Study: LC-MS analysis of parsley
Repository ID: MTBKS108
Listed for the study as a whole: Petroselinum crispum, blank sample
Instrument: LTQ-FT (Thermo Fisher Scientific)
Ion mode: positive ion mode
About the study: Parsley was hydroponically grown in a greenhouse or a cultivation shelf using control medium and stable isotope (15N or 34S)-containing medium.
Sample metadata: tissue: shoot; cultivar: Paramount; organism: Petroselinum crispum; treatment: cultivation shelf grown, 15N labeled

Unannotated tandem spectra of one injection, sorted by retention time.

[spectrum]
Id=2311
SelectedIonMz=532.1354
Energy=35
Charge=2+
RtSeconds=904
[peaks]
208.9072, 261 | 282.2949, 54 | 307.1214, 59 | 325.2009, 206 | 364.8909, 113 |
369.0779, 50 | 398.4348, 168 | 399.0981, 44 | 400.9696, 69 | 403.1354, 87 |
405.1819, 79 | 439.1072, 118 | 455.2522, 125 | 514.2322, 88 | 646.2824, 193 |
646.8826, 999 | 662.8434, 247 | 854.8845, 88

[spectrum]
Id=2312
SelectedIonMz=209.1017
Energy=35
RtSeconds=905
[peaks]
109.0000, 33 | 118.9668, 35 | 121.1422, 40 | 129.0326, 139 | 134.9917, 47 |
137.1829, 57 | 144.9077, 53 | 149.0860, 54 | 153.0768, 147 | 162.9007, 448 |
166.9573, 95 | 172.9641, 332 | 177.1633, 117 | 179.0654, 40 | 181.0716, 163 |
189.1843, 51 | 191.0078, 999 | 193.9831, 85

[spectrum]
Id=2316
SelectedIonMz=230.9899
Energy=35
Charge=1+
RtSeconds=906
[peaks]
70.9251, 122 | 141.1427, 217 | 143.0560, 999 | 185.0669, 142 | 212.9594, 715

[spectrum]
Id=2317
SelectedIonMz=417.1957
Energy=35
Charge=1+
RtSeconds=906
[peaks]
162.9893, 88 | 175.0465, 80 | 176.8019, 114 | 193.0871, 94 | 254.8735, 123 |
283.0564, 107 | 303.1777, 98 | 309.2228, 150 | 310.9359, 76 | 325.0363, 491 |
327.2526, 353 | 329.2953, 84 | 355.1559, 265 | 357.2747, 191 | 370.7989, 337 |
373.2414, 199 | 397.1267, 361 | 399.0874, 999

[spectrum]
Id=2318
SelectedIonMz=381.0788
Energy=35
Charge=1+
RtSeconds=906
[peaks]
188.8574, 26 | 201.0261, 651 | 204.7702, 41 | 219.0578, 999 | 246.7999, 94 |
271.8781, 27 | 275.2538, 37 | 284.9056, 27 | 299.2887, 35 | 319.1540, 59 |
320.7141, 35 | 335.0766, 32 | 336.2060, 27 | 337.0508, 39 | 344.8701, 53 |
362.0108, 21 | 362.9781, 820 | 372.0443, 65

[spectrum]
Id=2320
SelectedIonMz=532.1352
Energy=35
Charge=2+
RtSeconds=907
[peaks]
163.0647, 111 | 208.9305, 92 | 349.3826, 117 | 413.1778, 174 | 428.1149, 128 |
438.3101, 111 | 439.1248, 239 | 455.3261, 113 | 460.7595, 83 | 479.3474, 161 |
487.5190, 181 | 514.2314, 128 | 646.3365, 682 | 646.9448, 999 | 647.5700, 94 |
662.3069, 151 | 662.9753, 192 | 853.9852, 502

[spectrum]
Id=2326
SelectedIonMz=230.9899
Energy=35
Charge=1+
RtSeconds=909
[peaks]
71.0053, 35 | 84.9804, 87 | 96.9078, 235 | 125.0462, 80 | 141.1594, 82 |
143.0802, 999 | 186.8823, 50 | 201.2430, 83 | 213.0441, 269

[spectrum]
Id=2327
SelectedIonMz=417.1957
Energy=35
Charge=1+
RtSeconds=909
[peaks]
136.9658, 46 | 190.7933, 37 | 208.8634, 233 | 215.1363, 103 | 255.0870, 50 |
266.8343, 46 | 324.9285, 237 | 326.8744, 60 | 329.0043, 85 | 355.0372, 107 |
357.2835, 153 | 369.6886, 33 | 370.8237, 158 | 372.9921, 154 | 380.9020, 38 |
388.9042, 45 | 397.1910, 42 | 398.9929, 999

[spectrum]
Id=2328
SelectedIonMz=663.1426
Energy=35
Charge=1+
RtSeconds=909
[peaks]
280.9672, 24 | 289.1082, 47 | 321.0089, 24 | 393.0869, 37 | 398.8696, 34 |
411.2849, 44 | 437.0989, 56 | 454.1829, 67 | 455.1877, 999 | 463.0107, 25 |
469.1339, 33 | 471.2029, 31 | 532.2224, 27 | 582.3768, 47 | 603.5345, 40 |
609.0251, 36 | 627.6407, 29

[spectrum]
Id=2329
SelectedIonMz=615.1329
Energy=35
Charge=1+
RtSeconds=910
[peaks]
277.0973, 70 | 313.2555, 21 | 379.0594, 114 | 389.2673, 21 | 391.0680, 82 |
407.0765, 90 | 408.1252, 182 | 409.1460, 362 | 423.0505, 45 | 425.1550, 999 |
437.0765, 46 | 455.1131, 255 | 571.2789, 20 | 580.7169, 114 | 598.3510, 111 |
599.0766, 634

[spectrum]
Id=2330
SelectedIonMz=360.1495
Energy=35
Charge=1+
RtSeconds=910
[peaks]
126.9737, 26 | 144.8998, 44 | 162.8975, 42 | 180.0633, 57 | 198.0926, 54 |
259.0496, 29 | 276.2672, 47 | 277.0147, 53 | 288.8665, 170 | 306.1288, 21 |
307.0224, 140 | 323.9780, 136 | 324.9440, 999 | 341.3055, 123 | 342.1944, 105 |
342.8977, 608

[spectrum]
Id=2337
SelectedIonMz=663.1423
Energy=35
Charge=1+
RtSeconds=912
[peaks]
308.3716, 34 | 321.0651, 32 | 322.9421, 25 | 336.6517, 23 | 351.3093, 20 |
381.2737, 32 | 437.1984, 37 | 455.1475, 999 | 470.2582, 20 | 501.1262, 44 |
565.2131, 38 | 586.2084, 21 | 607.3260, 44 | 643.3411, 31

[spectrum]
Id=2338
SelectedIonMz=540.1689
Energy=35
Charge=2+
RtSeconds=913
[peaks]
246.9559, 153 | 273.1425, 137 | 303.1275, 297 | 380.9960, 212 | 391.3948, 355 |
409.7386, 382 | 417.1555, 603 | 443.5891, 143 | 449.4257, 168 | 450.1946, 466 |
472.1508, 142 | 504.1141, 261 | 521.5370, 363 | 522.2255, 847 | 549.3544, 202 |
572.9360, 167 | 662.9073, 999 | 737.0855, 237

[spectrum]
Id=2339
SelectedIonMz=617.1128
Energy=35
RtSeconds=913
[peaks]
277.1518, 56 | 379.1776, 284 | 388.8188, 34 | 407.0494, 122 | 408.0608, 100 |
409.1301, 455 | 419.2737, 24 | 423.1392, 32 | 425.2217, 999 | 437.0806, 54 |
455.1097, 135 | 513.1166, 27 | 553.3538, 26 | 571.2844, 82 | 580.3671, 30 |
581.1442, 40 | 598.4892, 171 | 599.1168, 418

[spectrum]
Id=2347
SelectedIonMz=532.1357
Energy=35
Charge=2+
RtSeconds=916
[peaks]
221.9197, 212 | 278.2734, 172 | 307.1369, 201 | 309.1652, 199 | 332.3828, 160 |
360.0369, 220 | 365.0334, 183 | 369.2381, 182 | 397.1786, 226 | 423.6829, 216 |
439.0978, 333 | 443.0142, 544 | 455.0309, 164 | 500.1171, 192 | 514.1197, 269 |
646.6036, 999 | 662.7590, 490 | 859.6924, 198

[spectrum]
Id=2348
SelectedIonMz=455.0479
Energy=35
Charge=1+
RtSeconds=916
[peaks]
307.0672, 28 | 319.0260, 27 | 321.0901, 21 | 349.1463, 162 | 351.0353, 36 |
391.0527, 20 | 393.2279, 67 | 419.0840, 111 | 437.0305, 999

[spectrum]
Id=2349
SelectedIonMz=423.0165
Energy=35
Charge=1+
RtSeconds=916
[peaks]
214.2487, 54 | 215.1674, 365 | 230.9651, 141 | 260.8360, 29 | 317.1582, 176 |
361.0606, 57 | 387.1373, 194 | 405.0807, 999

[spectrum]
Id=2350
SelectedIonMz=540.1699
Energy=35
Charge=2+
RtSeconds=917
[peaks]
227.2278, 202 | 277.0300, 276 | 348.2135, 127 | 349.1450, 141 | 359.3090, 240 |
362.1807, 170 | 367.9525, 272 | 376.8210, 169 | 378.2791, 139 | 391.9534, 118 |
409.1293, 999 | 455.9121, 134 | 463.3202, 305 | 493.5940, 217 | 521.5054, 184 |
528.2732, 331 | 762.5171, 135 | 869.5330, 284

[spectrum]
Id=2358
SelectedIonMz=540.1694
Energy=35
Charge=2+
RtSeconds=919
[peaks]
247.2166, 278 | 307.1186, 349 | 354.6404, 496 | 358.2949, 249 | 361.7990, 370 |
377.0739, 278 | 378.1601, 463 | 387.9049, 449 | 398.2336, 282 | 410.0132, 219 |
450.1014, 576 | 452.1015, 218 | 478.2603, 250 | 503.9747, 253 | 516.3242, 462 |
521.1572, 224 | 521.9675, 272 | 662.6918, 999

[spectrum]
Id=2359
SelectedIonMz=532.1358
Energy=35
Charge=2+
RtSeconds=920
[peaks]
174.9793, 193 | 303.0279, 339 | 304.7245, 146 | 324.1967, 174 | 337.7117, 167 |
384.3950, 156 | 397.0437, 259 | 398.0616, 536 | 401.1791, 99 | 418.4807, 102 |
434.2567, 284 | 438.9551, 196 | 483.3499, 250 | 495.6654, 293 | 513.4435, 815 |
646.5347, 999 | 663.0115, 95 | 854.3036, 243

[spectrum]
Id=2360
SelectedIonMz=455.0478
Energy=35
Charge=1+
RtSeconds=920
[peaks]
263.0415, 20 | 306.9833, 25 | 319.1043, 30 | 321.1136, 24 | 349.0667, 149 |
351.1377, 37 | 393.1218, 70 | 409.0976, 27 | 419.1181, 115 | 437.0424, 999

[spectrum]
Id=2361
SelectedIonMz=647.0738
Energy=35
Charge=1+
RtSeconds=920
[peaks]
420.9583, 71 | 437.0511, 29 | 439.0834, 999 | 454.5247, 62 | 455.1672, 383

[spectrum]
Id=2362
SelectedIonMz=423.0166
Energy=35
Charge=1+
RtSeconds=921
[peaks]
214.1620, 73 | 215.1173, 506 | 231.0602, 135 | 261.0075, 27 | 317.1413, 180 |
318.3220, 27 | 319.1619, 23 | 361.0852, 62 | 387.0894, 233 | 405.0952, 999

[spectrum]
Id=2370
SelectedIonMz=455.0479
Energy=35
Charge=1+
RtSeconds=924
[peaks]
319.0812, 27 | 349.1785, 139 | 351.0875, 28 | 393.0364, 61 | 409.0973, 23 |
419.1273, 114 | 437.0349, 999

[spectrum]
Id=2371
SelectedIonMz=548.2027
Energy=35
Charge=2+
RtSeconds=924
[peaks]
175.0723, 97 | 281.3254, 999 | 296.4590, 270 | 298.4895, 171 | 340.2386, 338 |
361.9457, 132 | 362.7069, 637 | 372.0364, 197 | 376.6302, 177 | 377.9545, 164 |
385.0531, 260 | 423.8741, 78 | 450.3128, 493 | 459.6728, 202 | 485.5140, 133 |
504.2491, 75 | 529.4307, 149 | 530.1669, 184

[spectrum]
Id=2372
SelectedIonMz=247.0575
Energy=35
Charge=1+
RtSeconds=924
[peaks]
111.1116, 28 | 115.0070, 196 | 124.9982, 40 | 127.8682, 49 | 157.1465, 35 |
171.1347, 178 | 173.2124, 60 | 185.2107, 30 | 187.1034, 170 | 190.9806, 31 |
201.0372, 181 | 202.0094, 24 | 219.0071, 75 | 228.9999, 999

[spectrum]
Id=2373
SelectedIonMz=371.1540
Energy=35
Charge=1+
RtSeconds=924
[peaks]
144.8826, 164 | 171.1400, 225 | 171.9503, 159 | 188.9596, 424 | 190.0212, 188 |
208.9434, 343 | 238.8864, 251 | 239.9177, 165 | 254.9163, 157 | 265.0086, 160 |
280.9601, 440 | 289.2636, 218 | 290.1658, 199 | 325.2011, 999 | 327.0114, 145 |
335.0887, 170 | 353.0968, 890 | 355.0775, 311

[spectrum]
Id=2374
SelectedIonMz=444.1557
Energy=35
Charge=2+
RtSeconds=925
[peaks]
236.0641, 40 | 317.0876, 21 | 340.0013, 999 | 340.7273, 30 | 425.0504, 28 |
471.1086, 60

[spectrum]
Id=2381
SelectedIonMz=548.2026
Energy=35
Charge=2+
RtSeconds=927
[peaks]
296.4786, 353 | 297.3318, 177 | 298.5320, 164 | 315.9448, 128 | 340.0038, 449 |
361.7501, 121 | 362.9691, 348 | 376.7932, 450 | 377.8865, 105 | 417.1155, 189 |
425.1749, 219 | 443.6503, 79 | 449.8678, 999 | 484.1049, 162 | 501.5507, 230 |
512.8130, 231 | 528.8967, 78 | 530.7589, 364

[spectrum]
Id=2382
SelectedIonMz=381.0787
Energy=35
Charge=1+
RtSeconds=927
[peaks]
131.1074, 28 | 189.1334, 38 | 192.7915, 25 | 200.9332, 999 | 219.0103, 716 |
261.0686, 24 | 275.1393, 30 | 277.1664, 31 | 279.0601, 58 | 291.2255, 26 |
319.1455, 48 | 334.9768, 36 | 336.2410, 42 | 336.9887, 56 | 345.2176, 134 |
362.2072, 133 | 363.0722, 532 | 366.2076, 33

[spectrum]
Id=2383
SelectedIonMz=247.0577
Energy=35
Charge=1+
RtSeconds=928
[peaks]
114.9986, 178 | 130.9587, 37 | 142.9754, 56 | 157.0657, 68 | 159.0700, 25 |
161.0696, 38 | 167.0439, 45 | 170.8500, 86 | 172.9779, 43 | 187.1051, 51 |
198.9735, 29 | 201.0102, 205 | 202.9723, 35 | 229.0752, 999 | 232.0006, 101 |
233.0157, 22

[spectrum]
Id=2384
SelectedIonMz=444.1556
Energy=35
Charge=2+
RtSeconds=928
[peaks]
236.1326, 39 | 317.0122, 29 | 340.0237, 999 | 340.8443, 41 | 425.2149, 30 |
471.1100, 47

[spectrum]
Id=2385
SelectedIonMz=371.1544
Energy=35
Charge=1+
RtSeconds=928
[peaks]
163.0601, 138 | 171.1094, 160 | 189.2408, 270 | 190.2075, 178 | 209.0290, 140 |
223.0027, 111 | 236.9930, 293 | 241.0031, 268 | 281.0509, 107 | 290.0888, 216 |
308.9452, 170 | 310.1534, 128 | 325.1497, 999 | 327.2414, 209 | 342.3374, 152 |
352.4279, 275 | 353.1490, 328 | 355.2119, 230

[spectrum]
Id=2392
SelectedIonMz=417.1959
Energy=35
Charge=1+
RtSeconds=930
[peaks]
151.0626, 99 | 204.9550, 121 | 253.2170, 150 | 254.9550, 332 | 313.1611, 104 |
315.2876, 163 | 324.8568, 336 | 329.0702, 288 | 353.6552, 101 | 354.7474, 219 |
356.2978, 154 | 362.1349, 108 | 362.8178, 120 | 370.9099, 862 | 381.4527, 110 |
396.8925, 172 | 398.8960, 999 | 399.6612, 111

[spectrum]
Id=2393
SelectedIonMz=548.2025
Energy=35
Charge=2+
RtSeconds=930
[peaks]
231.1519, 97 | 246.3796, 180 | 287.0775, 139 | 296.4727, 181 | 297.4765, 141 |
339.9392, 213 | 342.9564, 175 | 362.5804, 141 | 372.2193, 291 | 376.3456, 438 |
399.6278, 181 | 414.1411, 260 | 443.5781, 93 | 449.9243, 999 | 461.8361, 105 |
490.2672, 140 | 529.4089, 203 | 530.1354, 473

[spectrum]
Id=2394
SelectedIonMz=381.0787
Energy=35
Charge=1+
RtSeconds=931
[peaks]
174.9663, 29 | 201.0711, 999 | 218.9575, 524 | 235.0487, 50 | 247.2150, 47 |
290.0751, 21 | 291.2638, 33 | 299.2134, 36 | 299.9583, 25 | 319.3183, 29 |
321.0315, 41 | 323.1834, 44 | 335.4034, 94 | 344.0204, 27 | 345.0657, 143 |
353.1405, 36 | 363.0935, 651

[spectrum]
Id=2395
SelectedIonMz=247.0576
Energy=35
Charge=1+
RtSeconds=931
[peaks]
115.0468, 87 | 121.0373, 21 | 167.0477, 40 | 173.0141, 30 | 196.9389, 22 |
201.0643, 156 | 211.2172, 37 | 219.2612, 53 | 229.0599, 999 | 231.9840, 68

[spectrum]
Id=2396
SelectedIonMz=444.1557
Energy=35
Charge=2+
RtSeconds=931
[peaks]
236.1113, 40 | 317.0145, 28 | 340.0270, 999 | 340.8375, 31 | 425.0883, 31 |
471.1999, 62

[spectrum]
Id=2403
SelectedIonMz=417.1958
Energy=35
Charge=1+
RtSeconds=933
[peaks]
209.1105, 72 | 278.1243, 69 | 284.9335, 63 | 297.2186, 68 | 308.9902, 113 |
312.7168, 319 | 313.3707, 102 | 319.1865, 87 | 324.7188, 241 | 328.8514, 76 |
355.0330, 79 | 357.2375, 173 | 361.1470, 59 | 370.0853, 250 | 370.9870, 140 |
381.1587, 223 | 389.2804, 155 | 399.0720, 999

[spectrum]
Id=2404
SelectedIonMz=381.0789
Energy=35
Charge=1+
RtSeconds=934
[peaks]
131.0614, 42 | 144.9287, 23 | 201.0165, 999 | 219.0611, 920 | 233.0141, 23 |
247.1004, 23 | 250.0920, 23 | 275.0497, 50 | 281.1604, 54 | 291.2537, 58 |
302.3099, 56 | 318.2510, 74 | 319.1155, 58 | 321.1558, 37 | 337.0183, 84 |
345.0838, 206 | 362.1224, 94 | 363.0851, 422

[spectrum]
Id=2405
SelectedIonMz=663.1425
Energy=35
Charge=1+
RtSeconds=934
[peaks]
397.3004, 31 | 437.0208, 124 | 453.9452, 40 | 455.1608, 999 | 501.0789, 25

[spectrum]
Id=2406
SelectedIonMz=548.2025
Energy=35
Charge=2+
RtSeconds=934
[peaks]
272.2977, 73 | 284.2200, 117 | 310.3769, 70 | 327.1526, 121 | 340.0618, 999 |
387.6810, 116 | 416.1847, 103 | 419.4857, 105 | 425.2037, 155 | 443.9655, 636 |
450.2875, 112 | 451.0228, 190 | 458.1313, 70 | 471.1130, 237 | 528.4865, 61 |
530.2862, 241 | 531.1693, 538 | 713.3865, 161

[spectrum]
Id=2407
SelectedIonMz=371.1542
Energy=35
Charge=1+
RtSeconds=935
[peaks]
144.9191, 117 | 162.9270, 127 | 171.1692, 220 | 172.0844, 166 | 189.1455, 276 |
190.0709, 141 | 209.0760, 275 | 237.0488, 205 | 280.8464, 114 | 289.8516, 266 |
309.1095, 221 | 311.0529, 157 | 324.8681, 999 | 328.2518, 126 | 348.0581, 139 |
352.3062, 111 | 353.1298, 309 | 355.1400, 136

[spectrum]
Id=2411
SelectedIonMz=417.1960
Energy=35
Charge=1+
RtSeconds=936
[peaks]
162.9401, 158 | 208.2407, 139 | 208.9733, 188 | 250.9186, 109 | 305.3318, 112 |
309.2400, 118 | 313.1572, 747 | 325.1124, 225 | 326.2165, 128 | 327.0641, 159 |
336.1100, 93 | 350.0476, 155 | 356.8110, 310 | 364.3894, 160 | 370.9600, 779 |
381.3116, 111 | 396.7469, 158 | 399.0576, 999

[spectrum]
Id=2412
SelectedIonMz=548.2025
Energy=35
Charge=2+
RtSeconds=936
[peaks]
282.5099, 62 | 296.3584, 275 | 298.5305, 100 | 339.0013, 87 | 340.1027, 634 |
350.9429, 56 | 362.8602, 150 | 377.3006, 100 | 386.9712, 151 | 396.7750, 82 |
424.9774, 48 | 443.8145, 999 | 450.8689, 70 | 461.1385, 78 | 482.7548, 93 |
489.0301, 55 | 491.0787, 62 | 811.6897, 57

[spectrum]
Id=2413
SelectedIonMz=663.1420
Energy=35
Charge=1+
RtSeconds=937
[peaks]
263.0831, 23 | 321.1189, 27 | 367.0676, 30 | 437.1999, 69 | 454.9872, 999 |
500.9514, 27

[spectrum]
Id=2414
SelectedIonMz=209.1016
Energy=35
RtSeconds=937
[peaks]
120.9883, 85 | 126.9239, 33 | 128.8923, 202 | 134.9476, 28 | 136.8966, 52 |
144.9847, 134 | 149.1639, 70 | 152.9785, 26 | 163.0019, 999 | 164.9995, 86 |
171.1523, 58 | 173.0183, 490 | 177.1300, 157 | 178.9906, 46 | 181.0655, 121 |
190.9615, 924 | 193.0525, 54 | 203.2065, 26

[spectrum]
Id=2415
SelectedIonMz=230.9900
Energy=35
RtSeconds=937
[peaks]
71.0848, 81 | 110.9757, 123 | 113.9618, 124 | 125.0772, 82 | 131.1116, 63 |
137.0912, 32 | 141.0969, 202 | 143.0878, 473 | 157.0673, 59 | 168.7899, 54 |
171.0634, 256 | 177.1392, 67 | 183.1297, 105 | 184.9298, 256 | 187.0289, 80 |
194.9418, 62 | 199.1537, 55 | 213.0380, 999

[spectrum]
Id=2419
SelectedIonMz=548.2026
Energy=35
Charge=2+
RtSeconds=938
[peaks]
215.0590, 77 | 295.8994, 171 | 297.2570, 79 | 316.8228, 124 | 340.0128, 297 |
356.9771, 55 | 363.1243, 118 | 369.1716, 95 | 373.3729, 98 | 376.7393, 170 |
397.9189, 71 | 400.0251, 148 | 415.1398, 65 | 443.9037, 999 | 481.9254, 139 |
486.9307, 63 | 531.3264, 94 | 534.4532, 289

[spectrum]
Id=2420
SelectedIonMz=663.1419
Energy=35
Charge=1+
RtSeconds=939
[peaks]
437.0428, 61 | 455.0220, 999

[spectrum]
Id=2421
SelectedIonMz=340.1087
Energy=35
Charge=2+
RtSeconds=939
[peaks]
126.9698, 29 | 145.0057, 132 | 162.9365, 256 | 192.0415, 42 | 208.8120, 136 |
212.9936, 148 | 235.9552, 999 | 293.9892, 41 | 296.0215, 88 | 316.9890, 491 |
331.0953, 27 | 364.9027, 39 | 379.0361, 20 | 425.1624, 267 | 471.0951, 783

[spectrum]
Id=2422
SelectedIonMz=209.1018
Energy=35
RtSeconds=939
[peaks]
120.9192, 54 | 128.9661, 129 | 138.9838, 47 | 144.9339, 101 | 148.8629, 62 |
151.1662, 73 | 153.0880, 37 | 162.9153, 999 | 165.0196, 52 | 167.1386, 54 |
167.9298, 94 | 171.0202, 75 | 172.9511, 326 | 177.0621, 125 | 181.1104, 139 |
186.1340, 59 | 191.0548, 859 | 192.8971, 56

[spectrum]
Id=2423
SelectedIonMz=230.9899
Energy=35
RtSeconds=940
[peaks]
70.9384, 229 | 104.9480, 23 | 127.0848, 55 | 128.9745, 20 | 139.0186, 32 |
141.0588, 260 | 142.9718, 571 | 168.8892, 52 | 171.1621, 145 | 185.0403, 224 |
187.1012, 49 | 195.0748, 87 | 203.0317, 105 | 207.7693, 134 | 210.2218, 33 |
212.9771, 999

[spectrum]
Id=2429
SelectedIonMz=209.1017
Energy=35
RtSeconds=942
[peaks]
120.9578, 132 | 128.9662, 180 | 136.9929, 43 | 145.0055, 103 | 147.0944, 99 |
149.1805, 60 | 153.0613, 76 | 162.9809, 778 | 164.9586, 49 | 167.1710, 61 |
167.9926, 57 | 172.9507, 563 | 177.0078, 137 | 179.0674, 46 | 181.0748, 230 |
190.9906, 999 | 193.0335, 66 | 200.1480, 37

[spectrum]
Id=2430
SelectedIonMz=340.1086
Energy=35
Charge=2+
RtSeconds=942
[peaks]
127.0166, 31 | 144.9930, 130 | 162.9555, 234 | 192.0335, 25 | 208.8558, 120 |
212.9272, 189 | 235.9493, 999 | 294.0895, 37 | 296.0431, 84 | 317.0183, 415 |
365.1073, 41 | 425.0662, 333 | 471.1010, 754

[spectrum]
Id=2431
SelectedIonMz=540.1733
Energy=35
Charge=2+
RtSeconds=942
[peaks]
234.8978, 310 | 286.1437, 173 | 288.1203, 406 | 302.1185, 310 | 331.8250, 559 |
340.4493, 199 | 342.1423, 231 | 348.1041, 352 | 354.7060, 300 | 362.0908, 122 |
378.1111, 304 | 392.1501, 242 | 467.7144, 422 | 494.2286, 999 | 495.2385, 572 |
504.1192, 313 | 522.5193, 551 | 523.4575, 313

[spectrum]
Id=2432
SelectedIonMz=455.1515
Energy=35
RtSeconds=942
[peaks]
263.0414, 23 | 307.1107, 28 | 318.9641, 30 | 321.0714, 25 | 349.0411, 150 |
350.9831, 35 | 393.0755, 69 | 409.0462, 26 | 419.0907, 117 | 437.0424, 999

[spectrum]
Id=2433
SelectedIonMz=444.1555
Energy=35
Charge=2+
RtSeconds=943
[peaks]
316.9195, 21 | 340.0321, 999 | 340.6662, 56 | 471.1268, 46

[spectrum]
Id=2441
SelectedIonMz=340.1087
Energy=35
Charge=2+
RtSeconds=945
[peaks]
126.8820, 35 | 145.0284, 143 | 162.9626, 262 | 191.8942, 50 | 208.9080, 163 |
212.9594, 187 | 235.9930, 999 | 294.0215, 30 | 295.9415, 106 | 316.9610, 456 |
364.8569, 49 | 379.0956, 24 | 425.0148, 384 | 471.0922, 874

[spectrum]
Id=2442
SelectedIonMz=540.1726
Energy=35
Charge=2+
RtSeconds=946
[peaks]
257.1282, 102 | 300.3575, 467 | 314.2130, 156 | 332.1401, 344 | 362.8110, 111 |
365.1680, 359 | 376.9961, 112 | 404.3890, 164 | 406.5417, 183 | 441.8510, 104 |
450.0414, 381 | 475.3226, 483 | 479.9231, 304 | 493.8370, 797 | 521.4094, 179 |
522.1472, 270 | 523.4547, 999 | 575.2723, 230

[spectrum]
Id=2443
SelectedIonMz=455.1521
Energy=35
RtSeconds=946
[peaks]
307.0772, 31 | 319.0227, 36 | 321.0745, 24 | 349.1707, 149 | 351.1635, 38 |
393.0021, 76 | 419.1292, 105 | 437.0279, 999

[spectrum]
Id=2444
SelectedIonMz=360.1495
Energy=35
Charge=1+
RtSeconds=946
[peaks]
127.0180, 24 | 145.0293, 25 | 162.8879, 54 | 180.0139, 38 | 198.0848, 73 |
258.9188, 40 | 271.1950, 21 | 276.7094, 67 | 289.0245, 154 | 302.1029, 36 |
306.8237, 132 | 323.9089, 51 | 324.8127, 999 | 341.3367, 149 | 342.7363, 676

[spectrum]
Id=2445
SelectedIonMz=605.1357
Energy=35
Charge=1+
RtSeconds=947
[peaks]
379.1310, 25 | 396.1548, 53 | 397.1484, 999 | 471.1387, 50

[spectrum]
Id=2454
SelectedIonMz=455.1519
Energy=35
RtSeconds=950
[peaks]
307.0524, 24 | 319.0455, 29 | 349.0803, 144 | 351.1296, 40 | 393.0446, 54 |
409.0037, 25 | 419.0703, 92 | 437.0424, 999

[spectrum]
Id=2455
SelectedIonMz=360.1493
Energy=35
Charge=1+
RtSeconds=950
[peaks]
127.0192, 25 | 162.8813, 32 | 180.0564, 58 | 198.0563, 31 | 258.1501, 22 |
270.0014, 22 | 276.0446, 33 | 276.8057, 32 | 288.8324, 153 | 302.0437, 22 |
306.7252, 103 | 323.9257, 95 | 324.8571, 999 | 340.8860, 37 | 341.6770, 162 |
342.2883, 53 | 342.9220, 660

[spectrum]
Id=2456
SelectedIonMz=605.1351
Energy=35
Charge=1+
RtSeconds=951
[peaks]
397.1163, 999 | 471.1780, 50

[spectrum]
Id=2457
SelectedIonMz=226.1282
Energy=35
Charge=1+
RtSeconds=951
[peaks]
162.8575, 68 | 180.0474, 26 | 208.7636, 999

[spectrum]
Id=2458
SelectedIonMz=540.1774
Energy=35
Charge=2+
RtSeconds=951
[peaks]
255.5221, 275 | 273.7646, 272 | 331.2031, 565 | 332.2435, 264 | 364.2039, 466 |
406.0876, 999 | 418.8397, 720 | 423.1938, 572 | 424.2513, 569 | 428.4173, 955 |
435.9823, 510 | 441.7589, 426 | 465.8794, 868 | 493.3358, 379 | 494.2856, 828 |
508.4831, 849 | 521.0781, 467 | 522.0793, 590

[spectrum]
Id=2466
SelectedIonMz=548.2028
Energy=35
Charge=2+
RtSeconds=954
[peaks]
226.1874, 124 | 298.3978, 342 | 302.1713, 131 | 309.5679, 200 | 339.2797, 421 |
340.0740, 497 | 371.8932, 301 | 381.8538, 164 | 386.4005, 297 | 415.9822, 250 |
420.2551, 229 | 439.9499, 129 | 443.8950, 579 | 450.1655, 426 | 502.1552, 480 |
530.3502, 999 | 717.1981, 312 | 797.4943, 229

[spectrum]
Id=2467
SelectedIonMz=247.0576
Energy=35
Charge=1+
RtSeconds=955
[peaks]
115.0112, 175 | 116.8637, 37 | 131.0038, 25 | 134.9911, 32 | 157.1065, 69 |
161.0845, 26 | 166.8121, 45 | 170.9605, 42 | 173.1946, 99 | 183.0409, 91 |
187.0745, 152 | 199.0174, 128 | 201.0185, 128 | 205.8214, 39 | 215.1098, 35 |
217.0651, 41 | 229.0584, 999 | 232.0570, 29

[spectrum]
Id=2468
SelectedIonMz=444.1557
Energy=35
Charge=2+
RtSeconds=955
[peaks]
236.1089, 34 | 316.9547, 27 | 339.9781, 999 | 340.7298, 30 | 425.1755, 30 |
471.1857, 63

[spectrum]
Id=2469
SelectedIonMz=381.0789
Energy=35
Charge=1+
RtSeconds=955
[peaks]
167.0091, 32 | 183.0235, 26 | 201.0303, 770 | 219.0367, 611 | 247.2230, 98 |
267.2724, 25 | 274.9296, 108 | 279.3199, 32 | 289.2210, 39 | 290.1711, 46 |
291.1446, 30 | 305.8044, 69 | 319.2632, 136 | 331.0700, 58 | 334.9232, 58 |
336.8990, 53 | 345.0135, 288 | 363.1566, 999

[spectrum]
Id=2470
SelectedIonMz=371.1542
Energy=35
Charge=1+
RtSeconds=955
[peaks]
118.9748, 224 | 145.0549, 108 | 162.8880, 235 | 188.9825, 87 | 190.0810, 101 |
208.9722, 190 | 237.0891, 562 | 238.9453, 77 | 240.0800, 102 | 267.1848, 141 |
280.2969, 106 | 281.0374, 356 | 290.1403, 193 | 309.1039, 185 | 324.9984, 999 |
335.0578, 143 | 353.0008, 659 | 354.9833, 175

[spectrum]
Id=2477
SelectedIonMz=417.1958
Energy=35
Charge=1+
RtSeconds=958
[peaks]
138.9015, 126 | 192.9639, 142 | 208.9714, 254 | 255.1084, 319 | 275.1304, 131 |
283.2373, 278 | 289.0043, 140 | 313.1356, 232 | 324.8530, 124 | 329.1525, 229 |
355.0137, 532 | 357.2207, 403 | 361.6519, 300 | 370.9849, 999 | 373.0143, 137 |
381.3710, 299 | 399.0746, 535 | 408.1023, 115
